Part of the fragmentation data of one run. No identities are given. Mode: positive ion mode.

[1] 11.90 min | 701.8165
117.0908 (4)
157.1224 (3)
158.9645 (5)
175.1330 (5)
226.9523 (11)
373.2409 (3)
375.2381 (4)
380.2452 (4)
389.2494 (4)
402.2618 (3)
409.2676 (2)
431.2784 (4)
433.2762 (3)
438.2845 (4)
447.2893 (3)
467.3142 (5)
491.3268 (3)
496.3321 (3)
505.3279 (5)
518.3339 (3)
549.3582 (3)
563.3759 (4)
665.4392 (3)
679.4586 (4)
682.1276 (3)
682.4650 (5)
698.4642 (3)
701.8131 (100)

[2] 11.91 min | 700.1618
90.9772 (23)
117.0911 (48)
158.9638 (50)
175.1327 (25)
226.9521 (100)
375.2326 (20)
389.2477 (28)
402.2584 (23)
409.2628 (26)
431.2820 (45)
433.2776 (24)
438.2972 (24)
447.2936 (32)
460.3078 (21)
467.3074 (20)
489.3268 (26)
491.3163 (22)
505.3340 (31)
518.3417 (23)
549.3602 (23)
563.3795 (21)
621.4199 (22)
665.4492 (30)
682.1251 (30)
696.8119 (29)
697.1435 (81)
697.4656 (30)
697.8173 (28)

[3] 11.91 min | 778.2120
87.0443 (59)
99.0809 (59)
115.0748 (48)
117.0900 (63)
133.0859 (47)
157.1233 (61)
175.1317 (38)
409.2691 (38)
424.2759 (39)
432.2695 (35)
446.2958 (38)
447.2878 (41)
460.3035 (36)
490.3119 (50)
490.8152 (34)
497.3236 (55)
505.3354 (34)
519.3345 (46)
577.3723 (38)
606.8968 (35)
621.4280 (40)
635.4128 (38)
723.4879 (34)
730.8332 (65)
731.1626 (60)
774.8588 (62)
775.1907 (100)
775.5167 (50)

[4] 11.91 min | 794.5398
117.0914 (3)
157.1241 (2)
173.0991 (3)
175.1344 (3)
216.9213 (2)
226.9515 (3)
367.2238 (2)
371.2469 (2)
380.2442 (2)
396.2326 (3)
409.2734 (3)
421.2412 (2)
431.2822 (4)
438.2923 (3)
447.2975 (3)
454.2849 (2)
467.3098 (2)
505.3346 (4)
512.3246 (3)
541.3444 (4)
570.3656 (4)
599.3937 (3)
621.4230 (3)
679.4575 (3)
737.5004 (4)
745.5157 (2)
745.8371 (2)
794.5416 (100)

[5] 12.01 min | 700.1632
99.0806 (53)
117.0923 (73)
158.9640 (56)
175.1322 (59)
226.9520 (100)
380.2478 (56)
389.2516 (53)
402.2607 (51)
409.2716 (59)
431.2852 (92)
433.2765 (96)
438.2912 (80)
447.2918 (98)
460.3039 (60)
467.3095 (68)
467.8097 (54)
489.3250 (55)
496.3283 (73)
505.3362 (77)
518.3442 (75)
547.3682 (73)
563.3739 (65)
607.3962 (53)
621.4183 (76)
679.4633 (65)
696.8107 (74)
697.4730 (61)
698.4489 (60)

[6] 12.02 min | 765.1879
99.0790 (3)
115.0738 (2)
117.0910 (4)
158.9641 (2)
175.1327 (3)
226.9533 (8)
395.2566 (3)
424.2709 (2)
431.7822 (2)
438.2913 (3)
439.2872 (2)
447.2974 (2)
453.2914 (2)
475.3028 (2)
482.3138 (2)
497.3279 (4)
504.3296 (2)
511.3410 (2)
526.3465 (3)
533.3497 (2)
555.8672 (3)
621.4084 (2)
709.4762 (4)
716.1493 (4)
716.4941 (5)
716.8345 (2)
745.5084 (3)
765.1888 (100)

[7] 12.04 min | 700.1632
117.0903 (97)
157.1231 (44)
158.9653 (61)
175.1340 (71)
186.1243 (44)
226.9527 (100)
342.2207 (46)
375.2349 (66)
380.2509 (46)
389.2531 (75)
402.2599 (93)
431.2831 (93)
433.2798 (88)
438.2868 (62)
438.7926 (56)
447.2938 (81)
460.3040 (56)
467.3121 (56)
489.3193 (83)
491.3182 (55)
496.3264 (45)
505.3377 (56)
518.3439 (50)
549.3622 (54)
563.3788 (56)
607.3995 (57)
665.4449 (48)
679.4633 (69)

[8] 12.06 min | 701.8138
99.0797 (2)
117.0906 (5)
175.1331 (2)
226.9493 (3)
373.2379 (2)
375.2332 (3)
380.2474 (2)
389.2506 (4)
402.2581 (3)
409.2716 (4)
431.2823 (4)
433.2760 (3)
438.2906 (4)
447.2938 (4)
460.3013 (4)
467.3108 (3)
489.3230 (3)
491.3240 (3)
505.3357 (4)
518.3466 (2)
547.3599 (2)
549.3629 (2)
563.3759 (2)
607.4051 (3)
621.4258 (3)
665.4404 (2)
679.4587 (3)
701.8134 (100)

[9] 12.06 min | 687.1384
117.0902 (4)
175.1334 (4)
186.1257 (6)
233.1770 (2)
380.2468 (6)
389.2527 (5)
409.2731 (5)
409.7681 (3)
438.2838 (3)
438.7906 (3)
447.2944 (7)
467.3091 (8)
496.3302 (6)
496.8418 (3)
503.3204 (3)
505.3351 (5)
506.3358 (3)
525.8547 (2)
554.3790 (2)
563.3790 (5)
621.4042 (3)
667.4532 (9)
667.7871 (7)
668.1243 (4)
668.4596 (2)
679.4627 (7)
685.4433 (5)
687.1378 (100)

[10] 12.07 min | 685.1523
87.0441 (24)
117.0911 (33)
175.1335 (34)
226.9524 (19)
313.1971 (27)
351.2231 (23)
371.2388 (18)
380.2475 (30)
380.7493 (19)
389.2505 (50)
409.2682 (45)
409.7709 (36)
438.2872 (54)
438.7864 (27)
447.2929 (39)
448.3034 (21)
467.3124 (36)
496.3330 (37)
505.3364 (39)
525.3569 (22)
563.3797 (42)
621.4182 (33)
667.7826 (18)
679.4584 (60)
682.1321 (81)
682.4643 (100)
682.8043 (74)
683.1278 (24)

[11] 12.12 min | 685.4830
87.0451 (25)
115.0767 (33)
117.0914 (40)
175.1327 (25)
190.9014 (26)
226.9536 (18)
313.1961 (29)
331.2075 (18)
380.2485 (33)
389.2543 (24)
408.2682 (18)
409.2665 (37)
438.2930 (29)
438.7888 (25)
447.2896 (57)
467.3106 (29)
496.3280 (30)
505.3353 (46)
525.3524 (19)
563.3738 (51)
621.4152 (41)
648.9310 (19)
667.4557 (29)
679.4576 (44)
682.1247 (45)
682.4689 (100)
682.7010 (18)
682.7972 (42)

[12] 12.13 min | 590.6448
90.9767 (11)
151.0831 (5)
190.9029 (6)
313.2039 (6)
403.2500 (9)
409.7682 (9)
438.2838 (9)
447.2979 (7)
467.2955 (7)
496.3327 (8)
525.8580 (6)
587.5477 (26)
588.5513 (16)
590.6440 (100)

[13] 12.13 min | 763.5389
87.0429 (44)
99.0798 (53)
117.0903 (84)
157.1217 (60)
175.1330 (75)
226.9494 (100)
233.1727 (41)
333.1912 (56)
381.2359 (45)
388.2485 (48)
389.2520 (58)
401.2543 (42)
405.2519 (47)
409.2634 (51)
438.2882 (73)
447.2956 (46)
468.2978 (63)
468.8004 (43)
475.3062 (45)
497.3259 (67)
555.3640 (45)
563.3698 (58)
584.3824 (51)
681.4487 (43)
737.4920 (54)
739.4804 (42)
760.1835 (49)
760.5092 (74)

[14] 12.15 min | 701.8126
117.0906 (5)
175.1337 (3)
226.9533 (3)
313.1991 (2)
375.2353 (3)
380.2474 (2)
402.2598 (5)
409.2712 (3)
431.2804 (4)
431.7808 (2)
433.2780 (3)
447.2916 (4)
460.3013 (3)
467.3118 (3)
489.3187 (3)
491.3181 (3)
496.3260 (2)
505.3349 (3)
518.3442 (2)
525.3475 (2)
547.3628 (2)
549.3605 (2)
563.3762 (3)
607.3976 (2)
621.4183 (3)
665.4460 (2)
679.4565 (3)
701.8127 (100)

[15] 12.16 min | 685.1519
115.0758 (15)
117.0908 (29)
157.1221 (18)
175.1330 (24)
186.1229 (20)
313.1973 (18)
371.2370 (16)
380.2479 (38)
389.2490 (47)
409.2699 (43)
409.7688 (17)
438.2889 (64)
438.7905 (21)
447.2917 (45)
467.3070 (34)
496.3304 (29)
505.3316 (38)
525.3516 (31)
554.3735 (23)
563.3765 (41)
564.3782 (16)
621.4185 (34)
679.4584 (35)
682.1307 (100)
682.2021 (20)
682.4622 (87)
682.7977 (52)
683.1405 (22)

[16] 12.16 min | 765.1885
87.0446 (2)
117.0911 (6)
133.0858 (3)
157.1205 (4)
158.9586 (2)
175.1326 (3)
177.1143 (2)
226.9522 (6)
233.1748 (3)
381.2384 (3)
388.2467 (2)
409.2663 (4)
410.2594 (3)
439.2826 (3)
468.3008 (3)
475.3072 (2)
496.3245 (3)
497.3199 (3)
505.3359 (2)
526.3401 (2)
555.3573 (3)
563.3702 (3)
584.3864 (4)
613.4032 (3)
621.4238 (3)
737.5059 (3)
739.4945 (3)
765.1887 (100)

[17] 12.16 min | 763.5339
99.0787 (77)
117.0900 (96)
157.1025 (40)
157.1238 (85)
158.9647 (45)
175.1335 (100)
226.9502 (86)
388.2400 (55)
389.2527 (51)
409.2651 (56)
410.2553 (60)
438.2869 (69)
439.2786 (49)
446.2854 (43)
447.2929 (68)
449.2735 (51)
468.2942 (65)
496.3280 (47)
526.8519 (46)
533.3421 (41)
549.3624 (52)
563.3807 (41)
651.4344 (45)
716.4968 (41)
739.4659 (46)
759.8546 (72)
760.1721 (41)
760.5049 (65)

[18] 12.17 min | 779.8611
87.0411 (3)
99.0803 (4)
115.0754 (3)
117.0923 (4)
151.0833 (3)
175.1335 (4)
177.1135 (3)
226.9533 (4)
380.2439 (4)
389.2543 (4)
403.2490 (4)
432.2704 (4)
438.2860 (4)
447.2918 (4)
461.2962 (4)
467.3040 (3)
490.3107 (5)
490.8127 (4)
505.3362 (4)
548.3555 (3)
563.3781 (3)
577.3699 (3)
577.8760 (3)
621.4179 (3)
667.4338 (3)
679.4547 (4)
737.5062 (3)
779.8635 (100)

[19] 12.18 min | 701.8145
117.0905 (3)
175.1322 (2)
226.9517 (3)
233.1757 (2)
373.2364 (2)
375.2362 (3)
389.2523 (3)
402.2586 (4)
409.2691 (3)
431.2776 (3)
431.7804 (2)
433.2772 (3)
438.2863 (3)
447.2930 (3)
460.3014 (2)
467.3067 (3)
489.3166 (3)
491.3195 (2)
496.3350 (2)
505.3351 (2)
518.3474 (2)
547.3626 (2)
563.3743 (3)
607.4003 (2)
621.4193 (3)
665.4436 (3)
679.4630 (3)
701.8144 (100)

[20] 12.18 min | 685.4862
117.0904 (52)
157.1038 (31)
175.1335 (56)
186.1241 (39)
233.1741 (37)
351.2253 (39)
380.2495 (27)
380.7469 (38)
389.2515 (73)
409.2676 (100)
409.7707 (35)
438.2889 (52)
438.7925 (28)
447.2906 (86)
467.3081 (53)
467.8101 (50)
496.3290 (55)
496.8281 (32)
505.3352 (59)
525.3555 (35)
525.8542 (39)
554.3704 (33)
563.3775 (59)
621.4206 (83)
679.4645 (88)
682.1332 (27)
682.4586 (51)
682.7955 (28)

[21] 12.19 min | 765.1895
99.0818 (3)
117.0918 (5)
157.1210 (4)
158.9651 (3)
175.1349 (4)
226.9504 (5)
352.2157 (2)
380.2449 (3)
410.2577 (4)
431.2806 (2)
438.2870 (3)
439.2771 (4)
447.2922 (4)
468.3029 (4)
497.3178 (3)
504.3241 (3)
525.3506 (3)
526.3438 (3)
563.3740 (3)
613.4025 (4)
621.4170 (3)
679.4487 (3)
681.4459 (3)
716.1480 (3)
716.4926 (3)
737.5081 (3)
739.4830 (3)
765.1888 (100)

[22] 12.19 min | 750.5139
99.0799 (3)
117.0909 (5)
175.1295 (2)
186.1244 (3)
226.9532 (3)
388.2410 (3)
389.2527 (3)
405.2469 (4)
409.2714 (3)
417.2648 (3)
424.2747 (2)
433.2769 (3)
447.2932 (4)
453.2957 (2)
460.3040 (2)
467.3083 (4)
475.3074 (5)
504.3235 (4)
525.3544 (3)
533.3481 (3)
637.4130 (3)
679.4545 (3)
695.4468 (3)
701.8105 (4)
702.1451 (3)
702.4852 (3)
737.4968 (4)
750.5142 (100)

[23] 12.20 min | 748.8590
87.0462 (54)
99.0787 (62)
117.0899 (96)
175.1342 (86)
226.9532 (75)
405.2440 (69)
409.2661 (54)
431.2867 (63)
433.2788 (66)
467.3088 (54)
475.3043 (65)
496.3353 (61)
504.3325 (73)
504.8315 (53)
533.3494 (53)
540.3503 (53)
554.3635 (56)
562.3675 (69)
563.3749 (61)
701.4805 (91)
701.8184 (95)
702.1418 (53)
709.4764 (90)
737.4969 (55)
745.5019 (73)
745.8356 (100)
746.1843 (78)
746.5121 (58)

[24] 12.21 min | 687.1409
117.0903 (4)
157.1062 (3)
175.1335 (4)
233.1766 (2)
313.2006 (3)
351.2248 (3)
380.2491 (5)
389.2509 (6)
409.2694 (6)
409.7677 (2)
438.2904 (6)
438.7900 (3)
447.2950 (8)
467.3119 (7)
467.8101 (3)
496.3321 (4)
496.8306 (2)
505.3365 (6)
525.3547 (4)
554.3741 (2)
563.3793 (5)
621.4226 (5)
622.4283 (2)
667.4616 (2)
679.4633 (6)
680.4675 (2)
685.4493 (2)
687.1400 (100)

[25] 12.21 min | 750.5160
99.0800 (3)
115.0753 (2)
117.0914 (4)
133.0874 (2)
186.1257 (3)
388.2458 (3)
389.2515 (3)
409.2700 (3)
438.2869 (4)
446.2887 (3)
447.2931 (4)
467.3066 (3)
475.3063 (5)
482.3164 (2)
504.3242 (2)
505.3317 (3)
533.3484 (3)
533.8519 (4)
535.3425 (2)
563.3772 (4)
607.4094 (2)
620.4141 (3)
621.4139 (3)
701.4769 (4)
701.8277 (4)
723.4877 (3)
737.4987 (2)
750.5141 (100)

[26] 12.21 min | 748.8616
99.0799 (44)
117.0910 (100)
157.1212 (51)
175.1338 (69)
186.1290 (38)
215.1490 (37)
226.9544 (39)
347.2051 (37)
388.2435 (45)
417.2702 (60)
438.2900 (54)
446.2839 (51)
447.2950 (54)
453.2951 (39)
463.2881 (46)
467.3027 (40)
475.3076 (63)
475.8159 (50)
505.3356 (62)
563.3788 (59)
621.4156 (51)
637.4188 (49)
679.4575 (40)
695.4522 (37)
701.4869 (44)
737.4938 (38)
745.5138 (38)
745.8383 (47)

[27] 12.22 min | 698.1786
90.9763 (44)
117.0900 (100)
157.1228 (41)
158.9634 (62)
175.1340 (48)
226.9529 (97)
313.2024 (48)
373.2393 (49)
375.2328 (59)
380.2483 (59)
389.2519 (60)
402.2608 (58)
409.2715 (59)
431.2834 (69)
433.2765 (57)
438.2862 (74)
447.2901 (57)
460.3014 (89)
467.3051 (56)
489.3241 (54)
491.3210 (59)
505.3361 (80)
563.3811 (66)
607.3958 (41)
621.4158 (98)
665.4442 (50)
679.4609 (66)
696.4604 (63)

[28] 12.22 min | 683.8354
117.0915 (32)
157.1245 (26)
175.1339 (26)
186.1287 (33)
233.1788 (61)
331.2089 (36)
371.2446 (42)
380.2512 (69)
380.7519 (29)
389.2538 (58)
409.2615 (64)
409.7667 (42)
429.2829 (27)
438.2856 (100)
447.2904 (88)
448.2939 (26)
467.3101 (76)
467.8123 (30)
496.3326 (41)
496.8404 (37)
497.3293 (33)
505.3424 (81)
525.3651 (29)
525.8572 (46)
554.3756 (38)
563.3799 (46)
621.4220 (47)
679.4595 (92)

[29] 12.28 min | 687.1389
117.0912 (4)
157.1035 (2)
175.1323 (3)
233.1757 (2)
313.1987 (2)
331.2103 (3)
371.2415 (2)
380.2453 (3)
380.7507 (2)
389.2522 (6)
409.2714 (5)
409.7713 (4)
438.2896 (6)
438.7942 (2)
447.2941 (6)
467.3086 (6)
467.8118 (3)
496.3311 (5)
496.8283 (2)
505.3329 (5)
525.3509 (3)
554.3686 (3)
563.3783 (5)
621.4160 (5)
679.4606 (6)
680.4681 (3)
685.4555 (2)
687.1394 (100)

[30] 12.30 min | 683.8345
117.0913 (66)
157.1234 (27)
175.1343 (59)
313.2023 (38)
331.2081 (28)
342.2215 (25)
371.2395 (34)
380.2484 (48)
389.2490 (72)
409.2673 (69)
409.7668 (40)
438.2882 (100)
438.7933 (42)
447.2950 (95)
448.3011 (31)
467.3117 (87)
467.8114 (43)
496.3285 (62)
496.8286 (34)
505.3352 (81)
506.3400 (28)
525.3477 (37)
554.3766 (30)
563.3797 (70)
564.3805 (23)
621.4192 (81)
679.4599 (98)
680.4613 (32)

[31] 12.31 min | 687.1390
117.0909 (4)
175.1341 (2)
186.1249 (3)
313.2001 (3)
351.2221 (2)
380.2468 (5)
389.2511 (5)
409.2683 (5)
409.7702 (2)
438.2901 (7)
438.7915 (4)
447.2925 (6)
467.3092 (5)
467.8130 (3)
496.3304 (4)
496.8338 (3)
505.3357 (4)
525.3498 (3)
554.3739 (2)
563.3755 (5)
564.3829 (2)
583.3939 (2)
621.4178 (5)
622.4206 (2)
679.4614 (7)
680.4645 (2)
685.4564 (2)
687.1388 (100)

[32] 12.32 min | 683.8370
117.0910 (66)
157.1060 (24)
157.1213 (27)
175.1350 (47)
233.1758 (29)
313.1979 (27)
331.2132 (22)
351.2263 (28)
380.2468 (47)
380.7502 (31)
389.2517 (69)
409.2679 (65)
409.7721 (29)
438.2910 (84)
438.7907 (50)
447.2930 (100)
467.3102 (74)
467.8146 (25)
496.3305 (59)
496.8288 (30)
505.3328 (78)
525.3510 (36)
554.3737 (22)
563.3788 (57)
621.4134 (75)
622.4233 (24)
679.4602 (82)
680.4633 (40)

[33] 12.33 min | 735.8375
99.0782 (3)
117.0905 (6)
157.1220 (3)
158.9635 (4)
175.1361 (4)
226.9517 (17)
233.1740 (2)
366.2313 (3)
395.2637 (3)
409.2637 (3)
419.2613 (3)
424.2725 (4)
438.2953 (5)
447.2963 (4)
460.2978 (2)
467.3066 (4)
477.3008 (3)
505.3380 (3)
540.3541 (2)
651.4276 (3)
679.4691 (4)
686.8040 (10)
687.1397 (10)
687.4699 (5)
709.4713 (4)
716.1596 (3)
716.4891 (7)
735.8371 (100)

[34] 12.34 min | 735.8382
99.0803 (3)
115.0745 (4)
117.0912 (6)
157.1223 (5)
158.9660 (4)
175.1350 (4)
226.9531 (13)
233.1772 (3)
361.2229 (3)
366.2337 (3)
389.2523 (3)
395.2600 (3)
409.2677 (4)
419.2593 (4)
424.2743 (5)
438.2892 (5)
447.2928 (5)
453.2961 (4)
467.3052 (6)
505.3340 (3)
511.3323 (5)
563.3789 (3)
686.8044 (5)
687.1317 (10)
687.4682 (5)
709.4663 (5)
716.1510 (3)
735.8374 (100)

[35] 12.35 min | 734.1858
99.0836 (19)
117.0912 (35)
158.9636 (47)
175.1335 (33)
226.9523 (100)
233.1765 (21)
361.2200 (22)
395.2562 (21)
409.2675 (24)
424.2721 (18)
438.2954 (19)
447.2982 (20)
453.2923 (20)
467.3127 (18)
477.2992 (18)
505.3360 (19)
563.3763 (18)
621.4097 (23)
651.4341 (20)
680.4789 (17)
686.8072 (38)
687.1387 (45)
687.4704 (38)
716.1603 (21)
716.4833 (20)
730.8283 (41)
731.1660 (54)
731.5005 (56)

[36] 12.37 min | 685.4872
117.0911 (52)
157.1243 (26)
175.1338 (56)
186.1254 (42)
233.1754 (34)
313.2015 (39)
331.2095 (30)
351.2273 (42)
371.2435 (29)
380.2482 (55)
380.7464 (30)
389.2520 (73)
409.2691 (70)
409.7712 (34)
438.2900 (80)
438.7915 (35)
447.2934 (100)
467.3128 (74)
467.8110 (43)
496.3320 (72)
496.8333 (45)
505.3380 (81)
525.3553 (47)
563.3771 (82)
621.4172 (81)
622.4235 (32)
679.4613 (86)
680.4580 (26)

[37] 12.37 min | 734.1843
158.9641 (47)
172.1092 (21)
175.1321 (31)
226.9523 (100)
233.1739 (21)
259.1736 (21)
371.2446 (27)
380.2495 (28)
389.2527 (20)
395.2554 (25)
424.2707 (39)
438.2880 (25)
447.2954 (26)
453.2946 (30)
482.3166 (22)
505.3331 (27)
540.3516 (26)
621.4238 (21)
679.4577 (27)
686.8055 (40)
687.1429 (37)
687.4765 (28)
716.1548 (21)
730.7815 (20)
730.8441 (24)
731.1721 (29)
731.5054 (24)
731.8388 (20)

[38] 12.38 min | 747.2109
99.0805 (56)
115.0744 (43)
117.0925 (66)
157.1230 (44)
175.1346 (71)
186.1271 (52)
226.9535 (52)
389.2529 (61)
405.2482 (43)
409.2665 (100)
417.2682 (64)
417.7663 (41)
438.2933 (53)
438.7955 (45)
446.2927 (58)
447.2976 (91)
475.3070 (77)
496.3304 (40)
504.3252 (63)
505.3369 (56)
533.3495 (50)
563.3810 (73)
621.4244 (72)
637.4142 (44)
679.4609 (77)
687.4695 (47)
687.8118 (47)
737.5022 (54)

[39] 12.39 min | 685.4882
117.0914 (46)
175.1337 (50)
186.1239 (34)
233.1755 (48)
313.2000 (35)
331.2130 (28)
351.2240 (24)
371.2434 (28)
380.2475 (47)
389.2520 (76)
409.2682 (76)
409.7683 (37)
438.2899 (83)
438.7925 (42)
447.2929 (100)
448.2963 (24)
467.3100 (59)
467.8107 (34)
496.3329 (57)
496.8285 (28)
505.3369 (65)
525.3508 (35)
554.3723 (24)
563.3786 (58)
564.3804 (25)
621.4173 (82)
679.4598 (72)
680.4634 (32)

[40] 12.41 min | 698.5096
90.9764 (29)
117.0907 (46)
158.9637 (49)
175.1350 (37)
226.9530 (100)
331.2119 (28)
380.7490 (33)
389.2494 (29)
402.2597 (28)
409.2632 (28)
431.2814 (44)
433.2777 (31)
438.2906 (26)
447.2964 (28)
460.3015 (39)
467.3164 (39)
491.3162 (23)
496.3283 (24)
505.3387 (36)
518.8473 (33)
549.3588 (32)
607.4033 (37)
665.4441 (37)
679.4631 (30)
696.4189 (27)
696.4691 (72)
696.7180 (61)
696.9677 (39)

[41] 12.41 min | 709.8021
117.0930 (4)
226.9509 (7)
686.7349 (4)
686.8054 (100)
687.1384 (84)
687.3785 (4)
687.4750 (72)
687.8068 (31)
688.1446 (16)
706.1501 (7)
706.4871 (7)
706.7664 (8)
707.1525 (4)
707.4569 (6)
707.7222 (9)
708.2348 (4)

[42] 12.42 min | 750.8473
99.0803 (4)
117.0904 (6)
175.1343 (3)
226.9546 (6)
313.2017 (4)
359.2220 (3)
380.2439 (3)
388.2434 (3)
389.2526 (5)
405.2444 (4)
409.2715 (3)
417.2671 (4)
438.2897 (5)
446.2904 (5)
447.2950 (5)
467.3101 (3)
475.3059 (6)
496.3320 (5)
504.3297 (4)
505.3283 (6)
521.3300 (3)
533.3512 (3)
533.8451 (3)
563.3849 (3)
621.4174 (5)
679.4561 (6)
737.5068 (3)
750.8491 (100)

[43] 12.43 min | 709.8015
117.0923 (4)
158.9605 (5)
175.1366 (4)
200.9538 (5)
216.9228 (6)
226.9514 (12)
336.9297 (6)
686.8020 (83)
686.9916 (4)
687.1399 (100)
687.4727 (66)
687.8077 (37)
688.1495 (14)
688.4738 (5)
706.1543 (18)
706.4336 (6)
706.4796 (14)
706.8055 (8)
707.0997 (5)
707.1644 (5)
707.4656 (8)
707.7143 (5)
707.9642 (4)
708.2183 (7)

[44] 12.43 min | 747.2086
117.0911 (93)
157.1218 (43)
226.9522 (77)
233.1733 (55)
351.2214 (42)
380.2515 (42)
388.2443 (51)
389.2489 (53)
405.2429 (42)
409.2693 (43)
417.2638 (46)
424.2726 (35)
438.2893 (52)
446.2855 (89)
447.2951 (54)
475.3118 (100)
496.3299 (51)
504.3217 (60)
505.3372 (68)
521.3268 (48)
533.3577 (59)
579.3668 (35)
621.4227 (47)
637.4154 (56)
679.4562 (48)
687.4783 (38)
695.4535 (52)
737.5065 (74)

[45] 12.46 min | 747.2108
117.0914 (81)
157.1224 (46)
158.9667 (51)
175.1332 (87)
216.9223 (56)
226.9494 (100)
249.1689 (48)
347.2079 (45)
351.2285 (47)
388.2476 (74)
405.2441 (61)
409.2712 (53)
417.2680 (81)
438.2905 (48)
446.2860 (59)
463.2898 (56)
467.3102 (68)
475.3073 (72)
504.3281 (65)
505.3354 (72)
533.3562 (50)
563.3707 (54)
579.3719 (43)
621.4203 (65)
679.4708 (55)
687.4671 (48)
737.5024 (54)
744.8376 (51)

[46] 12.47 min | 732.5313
90.9764 (16)
99.0801 (16)
117.0924 (32)
157.1222 (19)
158.9650 (27)
175.1318 (21)
226.9513 (100)
233.1731 (19)
361.2234 (18)
366.2313 (16)
389.2516 (23)
419.2653 (29)
424.2734 (21)
438.2741 (17)
447.2941 (19)
453.2943 (20)
467.3058 (24)
467.8152 (16)
477.3126 (16)
496.3326 (18)
505.3400 (22)
511.3390 (20)
563.3728 (16)
621.4219 (22)
679.4703 (17)
686.7987 (24)
687.4753 (28)
709.4780 (17)

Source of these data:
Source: Rattus norvegicus
MS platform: impact
Material: cecal content
Method: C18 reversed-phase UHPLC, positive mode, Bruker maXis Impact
